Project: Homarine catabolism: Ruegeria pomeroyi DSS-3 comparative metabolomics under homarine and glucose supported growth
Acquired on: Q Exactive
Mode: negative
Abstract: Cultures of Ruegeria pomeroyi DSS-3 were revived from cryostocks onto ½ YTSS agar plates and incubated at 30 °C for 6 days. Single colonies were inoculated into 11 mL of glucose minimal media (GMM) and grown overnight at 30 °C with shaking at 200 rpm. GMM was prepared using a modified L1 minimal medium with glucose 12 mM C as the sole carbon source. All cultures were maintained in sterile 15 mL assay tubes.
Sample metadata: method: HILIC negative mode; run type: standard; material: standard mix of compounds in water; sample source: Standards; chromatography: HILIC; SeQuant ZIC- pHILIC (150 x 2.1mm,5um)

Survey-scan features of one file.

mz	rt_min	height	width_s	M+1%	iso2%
130.0400	11.34	2.1e5	15	-	-
202.0729	11.34	8.4e4	14	-	-
187.0618	11.34	7.6e4	26	-	-
198.0780	11.34	7.3e4	33	-	-
133.0396	11.34	6.4e4	5	-	-
216.0886	11.34	5.6e4	20	-	-
138.0298	11.34	5.1e4	10	-	-
66.0085	11.35	3.4e5	9	-	-
165.0773	11.35	5.3e4	8	-	-
102.0548	11.37	3.7e5	29	-	-
320.0112	11.37	1.2e5	23	-	-
95.9824	11.37	4.9e4	5	-	-
355.9780	11.38	8.9e4	11	-	-
278.0005	11.40	2.7e5	23	-	-
84.9894	11.40	5.5e4	6	-	-
117.9276	11.41	4.6e4	14	-	-
214.0802	11.43	1.4e5	44	-	-
71.0126	11.43	3.9e4	21	-	-
65.0132	11.44	2.9e5	4	-	-
171.0668	11.44	1.9e5	23	-	-
61.0163	11.44	1.7e5	6	-	-
168.0269	11.44	8.5e4	26	-	-
123.0189	11.44	5.8e4	6	-	-
116.0243	11.44	5.6e4	7	-	-
129.0295	11.44	5.4e4	22	-	-
133.0590	11.44	5.3e4	6	-	-
87.0187	11.44	4.2e4	14	-	-
157.0112	11.44	4.1e4	5	-	-
156.9541	11.44	4.0e4	6	-	-
112.0141	11.48	4.3e4	14	-	-
227.2015	11.48	3.6e4	9	-	-
234.9321	11.49	4.8e4	7	-	-
170.9961	11.49	4.3e4	17	-	-
163.0616	11.51	2.3e5	4	-	-
107.0239	11.51	1.3e5	16	-	-
198.0779	11.51	7.2e4	9	-	-
84.0191	11.51	6.3e4	6	-	-
78.9176	11.51	6.0e4	10	-	-
72.0079	11.51	6.0e4	56	-	-
117.0909	11.51	4.9e4	28	-	-
